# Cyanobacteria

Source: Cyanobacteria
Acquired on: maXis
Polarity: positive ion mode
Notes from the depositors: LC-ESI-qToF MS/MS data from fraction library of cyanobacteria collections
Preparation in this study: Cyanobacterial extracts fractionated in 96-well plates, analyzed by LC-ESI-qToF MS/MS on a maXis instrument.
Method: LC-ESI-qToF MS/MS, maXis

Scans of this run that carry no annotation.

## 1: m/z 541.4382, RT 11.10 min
# m/z,int
118.0468,53
129.9837,54
226.9467,120
422.2994,50
484.3604,53
510.3397,53
538.5834,74
539.3787,80
539.5931,68
541.4395,1000

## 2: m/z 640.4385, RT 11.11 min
# m/z,int
226.9527,226
242.9282,90
301.2168,100
544.5506,96
550.5902,96
606.4014,102
635.4030,96
637.4526,135
638.0688,118
640.4407,1000

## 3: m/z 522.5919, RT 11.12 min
# m/z,int
184.8880,18
226.9514,18
229.2127,17
270.2259,19
270.3132,32
320.8614,32
339.8713,21
388.8493,45
520.5815,44
522.5983,1000

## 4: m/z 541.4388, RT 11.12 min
# m/z,int
165.1323,72
254.2808,120
285.3250,91
494.5231,66
510.3577,70
538.5912,77
539.2743,66
539.3641,111
539.6152,65
541.4442,1000

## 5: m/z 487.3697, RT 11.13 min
# m/z,int
216.9240,66
226.9550,98
326.2099,50
348.7629,56
363.2479,62
453.7787,48
455.3472,172
456.3593,70
460.9625,48
487.3759,1000

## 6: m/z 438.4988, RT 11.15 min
# m/z,int
107.9634,70
158.9645,66
242.2553,73
272.7050,68
329.2331,70
355.7403,95
361.7748,78
373.1575,102
436.1909,73
438.5046,1000

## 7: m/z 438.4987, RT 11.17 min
# m/z,int
144.1013,72
175.0292,77
185.8922,71
214.2532,63
241.2395,68
279.0466,65
355.1573,65
434.1931,72
436.2023,74
438.5032,1000

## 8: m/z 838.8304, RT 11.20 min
# m/z,int
158.9641,109
226.9492,1000
294.9336,131
362.9243,165
430.9106,171
446.9136,88
498.9037,107
566.8854,218
634.8694,168
702.8572,349

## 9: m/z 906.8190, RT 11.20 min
# m/z,int
226.9500,1000
362.9280,291
371.1620,164
430.9079,340
498.8858,142
634.8714,222
702.8582,238
770.8562,249
866.1607,111
903.5590,118

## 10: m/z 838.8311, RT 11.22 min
# m/z,int
158.9634,96
226.9492,1000
336.9269,81
362.9221,193
430.9138,197
566.8864,335
634.8652,82
702.8645,203
770.8568,116
838.8405,91

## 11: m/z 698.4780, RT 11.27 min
# m/z,int
226.9499,930
362.9265,287
430.9130,434
498.9031,213
566.8882,395
627.2374,368
642.2581,235
644.2672,173
669.2483,386
698.4852,1000

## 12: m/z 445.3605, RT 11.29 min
# m/z,int
184.8982,59
226.9518,77
259.0264,83
299.1666,49
348.2764,58
365.2002,50
397.3473,47
443.3269,107
443.3891,58
445.3662,1000

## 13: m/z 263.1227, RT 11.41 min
# m/z,int
189.1321,75
200.8490,81
242.8753,89
244.1597,75
249.1539,89
261.1311,1000
263.1255,632

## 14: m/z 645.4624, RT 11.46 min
# m/z,int
284.2926,73
291.1930,83
299.1864,81
371.1646,101
507.1384,116
519.3330,118
575.4072,99
620.4985,80
628.3055,73
645.4677,1000

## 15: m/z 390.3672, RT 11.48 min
# m/z,int
164.9860,40
166.0818,39
179.9815,37
184.8911,58
320.8542,37
321.8530,44
322.2065,48
343.2317,41
367.0646,43
390.3687,1000

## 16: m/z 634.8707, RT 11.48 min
# m/z,int
158.9641,290
226.9504,1000
248.9622,90
254.2842,89
333.1716,89
333.2125,95
362.9236,603
363.9332,166
430.9148,365
631.4433,95

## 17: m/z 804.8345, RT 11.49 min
# m/z,int
149.0034,111
158.9638,168
226.9509,1000
294.9366,115
362.9247,272
430.9112,287
498.9004,125
567.9034,111
569.4125,115
634.8751,155

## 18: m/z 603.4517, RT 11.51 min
# m/z,int
135.0509,99
223.1012,103
226.9464,211
362.9218,202
388.2983,110
430.9081,213
435.3296,105
570.8525,97
601.4412,141
603.4558,1000

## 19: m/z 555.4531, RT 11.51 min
# m/z,int
200.8800,54
226.9509,59
254.2811,59
270.2871,58
465.5184,99
508.5507,88
524.3696,58
553.3827,101
553.8849,182
555.4562,1000

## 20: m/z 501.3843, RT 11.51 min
# m/z,int
135.0504,83
158.9632,306
188.8120,90
226.9521,1000
227.9499,243
294.9389,202
362.9253,177
365.3207,100
466.3002,90
501.3865,424

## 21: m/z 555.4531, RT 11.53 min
# m/z,int
164.8229,71
226.9506,95
283.3174,72
552.3471,72
552.5686,87
552.5907,84
553.3782,149
553.4557,131
553.8827,105
555.4584,1000

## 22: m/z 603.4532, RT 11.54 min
# m/z,int
122.0985,64
158.9641,117
226.9499,191
232.2383,60
298.9287,76
335.2584,60
347.2109,92
363.9287,62
601.4409,468
603.4575,1000

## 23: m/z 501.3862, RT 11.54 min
# m/z,int
158.9640,216
226.9510,1000
227.9553,148
243.9425,70
244.9693,92
252.8772,63
362.9407,73
388.8482,70
463.3535,102
501.3902,202

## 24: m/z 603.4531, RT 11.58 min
# m/z,int
226.9484,145
228.9567,133
291.1899,373
313.2765,107
338.3396,96
362.9269,86
600.4699,80
601.4437,722
601.5413,182
603.4594,1000

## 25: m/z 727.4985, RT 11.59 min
# m/z,int
198.0083,81
443.2094,80
446.9037,75
592.8135,87
685.4345,1000
686.4349,496
687.4416,141
723.4829,85
725.5590,77
727.5004,440

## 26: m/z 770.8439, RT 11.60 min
# m/z,int
158.9640,283
183.0577,93
226.9510,1000
227.9603,101
362.9260,361
430.9172,446
498.9036,345
503.3474,85
566.8873,185
634.8810,340

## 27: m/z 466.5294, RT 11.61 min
# m/z,int
242.2832,99
265.9630,53
323.0411,54
352.8025,62
399.2184,48
422.3470,59
430.9219,48
434.2487,52
444.2876,53
466.5346,1000

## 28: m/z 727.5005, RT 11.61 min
# m/z,int
226.9533,39
685.4358,1000
686.4407,431
687.4425,106
727.5002,88

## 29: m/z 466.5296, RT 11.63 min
# m/z,int
158.9609,75
226.9507,49
287.3326,52
297.0987,53
328.9949,49
426.1015,52
463.2823,56
464.1522,50
464.3237,59
466.5353,1000

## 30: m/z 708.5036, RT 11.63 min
# m/z,int
439.2068,253
495.2656,1000
496.2723,510
551.3308,237
552.3389,258
553.3307,165
607.3957,256
663.4539,611
664.4595,384
708.5105,671

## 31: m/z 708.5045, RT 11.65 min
# m/z,int
226.9498,147
439.2025,141
495.2686,716
496.2693,303
551.3281,442
552.3323,177
607.3860,189
663.4518,827
664.4584,454
708.5107,1000

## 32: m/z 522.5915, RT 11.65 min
# m/z,int
184.8882,50
226.9493,43
252.8753,37
270.3097,77
284.3043,36
285.2984,38
320.8608,52
386.8855,37
520.5696,90
522.5965,1000

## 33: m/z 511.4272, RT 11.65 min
# m/z,int
169.1096,82
256.2644,77
284.2946,103
318.7950,88
438.3300,82
482.3720,131
508.5450,643
509.3967,110
509.5473,1000
509.5865,428

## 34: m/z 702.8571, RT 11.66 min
# m/z,int
158.9645,532
226.9519,968
362.9244,240
430.9138,1000
431.9168,149
498.9000,298
551.3176,118
566.8920,254
663.4509,165
698.9903,220

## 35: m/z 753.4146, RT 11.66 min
# m/z,int
158.9665,64
294.8661,62
423.3245,67
447.8985,112
685.4357,1000
686.4368,457
687.4366,238
709.3942,108
712.3797,77
750.5275,92

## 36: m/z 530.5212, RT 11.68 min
# m/z,int
158.9620,261
226.9502,288
227.9554,68
308.3053,75
383.9635,68
404.3479,66
433.3906,68
495.7993,68
528.5422,103
530.5280,1000

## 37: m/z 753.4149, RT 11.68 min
# m/z,int
158.9617,176
226.9563,115
362.9272,125
447.9063,99
685.4357,1000
686.4395,382
687.4417,249
711.3795,143
749.5519,103
753.4231,139

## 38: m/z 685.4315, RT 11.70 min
# m/z,int
685.4391,1000

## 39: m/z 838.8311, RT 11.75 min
# m/z,int
158.9608,405
174.0798,154
226.9504,1000
228.9596,224
362.9283,299
430.9094,214
566.8831,553
634.8720,383
635.8741,144
702.8588,639

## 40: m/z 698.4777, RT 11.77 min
# m/z,int
158.9623,273
226.9501,1000
227.9465,136
311.2879,136
362.9257,398
430.9144,562
498.8967,151
528.8491,108
566.8871,388
698.4809,481

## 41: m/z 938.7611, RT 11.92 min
# m/z,int
132.0459,98
226.9533,1000
242.9311,209
277.1794,167
347.2565,104
362.9261,129
430.9170,175
566.8965,113
634.8811,184
770.8477,134

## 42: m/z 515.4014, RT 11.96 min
# m/z,int
107.9711,31
226.9514,102
242.9230,63
243.9394,66
379.9145,46
447.0031,34
483.3757,36
512.4318,42
513.4054,38
515.4056,1000

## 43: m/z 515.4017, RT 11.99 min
# m/z,int
226.9498,53
242.9233,40
243.9361,35
445.7796,38
447.9178,36
483.3792,115
484.3754,63
512.5630,42
513.3978,44
515.4041,1000

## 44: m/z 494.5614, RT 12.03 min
# m/z,int
158.9646,19
226.9514,122
254.2870,14
270.3212,19
294.9334,12
362.9273,20
453.3744,18
454.3732,23
492.5402,21
494.5659,1000

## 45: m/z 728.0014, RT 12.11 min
# m/z,int
146.1148,57
226.9500,128
592.8064,75
685.4360,1000
686.4332,582
687.4424,156
694.8553,56
725.5235,54
726.4589,66
728.0032,314

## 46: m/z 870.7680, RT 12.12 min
# m/z,int
146.1148,128
158.9594,160
226.9511,1000
273.3186,158
306.2564,124
362.9240,223
420.8846,119
430.9088,396
566.8899,462
838.8591,119

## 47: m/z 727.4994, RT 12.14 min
# m/z,int
226.9539,106
385.1479,61
500.3356,57
685.4324,1000
686.4386,615
687.4373,81
688.4626,74
725.5203,58
725.5879,56
727.5073,226

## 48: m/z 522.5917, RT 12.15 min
# m/z,int
216.9180,24
220.0772,17
270.3150,39
320.8628,20
342.8087,17
362.9177,19
484.3793,24
520.3389,17
520.5757,24
522.5981,1000

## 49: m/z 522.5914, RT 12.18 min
# m/z,int
184.8901,25
226.9509,17
270.3185,22
330.8370,17
456.8310,18
488.3343,17
506.5383,27
520.5483,41
520.5822,42
522.5964,1000

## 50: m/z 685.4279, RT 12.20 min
# m/z,int
185.1363,31
226.9523,79
327.2459,32
379.9155,44
472.8925,31
510.8479,31
650.4717,30
683.4513,36
683.6581,53
685.4353,1000

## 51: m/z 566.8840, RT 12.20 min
# m/z,int
158.9648,710
159.9643,165
226.9509,1000
294.9365,745
310.3159,136
362.9277,699
430.9143,618
431.9202,182
498.9043,115
564.5992,178

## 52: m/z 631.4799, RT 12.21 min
# m/z,int
158.9654,316
226.9507,1000
294.9432,141
357.1474,101
362.9263,521
430.9121,480
431.9161,115
498.8962,113
566.8983,99
631.4828,309

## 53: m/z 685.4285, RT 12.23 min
# m/z,int
108.0832,25
158.9616,49
226.9514,47
284.3343,27
285.8161,25
336.9246,26
362.9244,37
430.9066,29
634.8843,26
685.4338,1000

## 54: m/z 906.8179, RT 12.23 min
# m/z,int
158.9608,196
226.9518,1000
294.9449,130
362.9264,281
430.9136,537
498.9045,209
634.8857,341
702.8621,367
770.8490,387
903.5512,135

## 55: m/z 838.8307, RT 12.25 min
# m/z,int
158.9626,133
226.9520,1000
362.9283,313
430.9142,220
498.9016,210
566.8897,372
567.8892,146
634.8744,315
702.8635,420
770.8440,237

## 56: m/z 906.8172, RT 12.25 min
# m/z,int
158.9625,218
226.9514,1000
294.9384,125
362.9295,297
430.9131,165
498.9067,249
566.8864,258
634.8721,295
702.8619,322
770.8492,331

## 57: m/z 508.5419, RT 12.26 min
# m/z,int
226.2639,465
256.2591,1000
329.1713,441
371.1642,441
377.4439,402
410.4406,394
439.1482,551
494.6916,402
505.5168,472
506.3260,409

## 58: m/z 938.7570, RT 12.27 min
# m/z,int
158.9637,156
226.9508,1000
273.1846,115
362.9251,390
420.8917,162
425.1319,119
430.9142,253
498.8919,201
634.8682,133
702.8688,170

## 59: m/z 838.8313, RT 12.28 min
# m/z,int
158.9637,162
226.9513,1000
362.9253,188
430.9135,373
498.9089,126
566.8924,217
567.8862,104
634.8733,253
702.8641,290
770.8618,146

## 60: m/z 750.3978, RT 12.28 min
# m/z,int
230.9335,54
330.7474,65
655.3181,56
693.3455,58
709.3811,1000
710.3848,680
711.3782,625
712.3830,268
746.8421,193
747.8489,86

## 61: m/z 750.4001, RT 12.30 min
# m/z,int
226.9494,77
655.3207,70
693.3701,61
709.3821,1000
710.3840,633
711.3792,673
712.3810,245
713.3865,131
746.8409,91
747.8618,92

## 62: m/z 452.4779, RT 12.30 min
# m/z,int
200.2007,779
226.9486,628
257.2740,582
257.3187,605
311.0122,558
337.3087,616
384.7047,524
432.7073,616
449.4081,1000
450.4537,547

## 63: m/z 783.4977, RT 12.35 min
# m/z,int
158.9671,156
221.1095,107
226.9526,371
329.2370,107
461.4211,107
498.8949,121
650.4279,118
685.4327,118
781.4520,140
783.5087,1000

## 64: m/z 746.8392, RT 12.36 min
# m/z,int
226.9517,86
401.1854,34
693.3536,76
694.3550,37
709.3834,1000
710.3887,326
711.3832,150
746.8480,115

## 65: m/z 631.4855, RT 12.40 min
# m/z,int
140.0434,118
158.9655,342
226.9519,1000
249.1423,146
319.2250,153
362.9264,533
430.9165,895
498.9105,219
628.8890,148
629.4860,398

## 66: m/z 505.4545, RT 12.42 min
# m/z,int
185.8843,35
228.2285,68
299.1456,39
320.9084,39
352.9112,41
371.1639,57
437.1492,49
502.5221,46
503.4419,63
505.4585,1000

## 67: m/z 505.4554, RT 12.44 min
# m/z,int
184.8902,11
302.1861,12
371.1634,12
406.3268,11
439.1439,22
465.0137,10
502.4882,16
503.2532,12
503.4406,22
505.4603,1000

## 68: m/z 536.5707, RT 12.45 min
# m/z,int
102.1186,63
129.9934,60
135.8551,69
150.0285,67
226.9496,85
272.8099,65
284.2993,70
301.0801,78
509.5360,62
536.5771,1000

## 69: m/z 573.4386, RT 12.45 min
# m/z,int
226.9500,104
305.0746,86
407.8687,80
439.1346,75
505.4619,1000
506.4629,606
507.4702,116
530.5251,124
536.4525,77
570.8690,78

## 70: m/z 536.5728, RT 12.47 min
# m/z,int
222.9744,51
226.9459,54
283.3154,53
284.2997,169
492.5679,64
499.7773,52
533.5341,52
533.8354,58
534.5558,109
536.5776,1000

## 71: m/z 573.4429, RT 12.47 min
# m/z,int
226.9539,71
253.2710,66
277.1891,60
439.1555,92
495.5067,70
505.4595,1000
506.4603,312
507.4653,75
507.7992,73
558.4235,60

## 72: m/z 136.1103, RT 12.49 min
# m/z,int
106.0628,38
121.0386,72
121.0882,305
122.0917,51
123.0876,65
134.0699,46
136.1119,1000
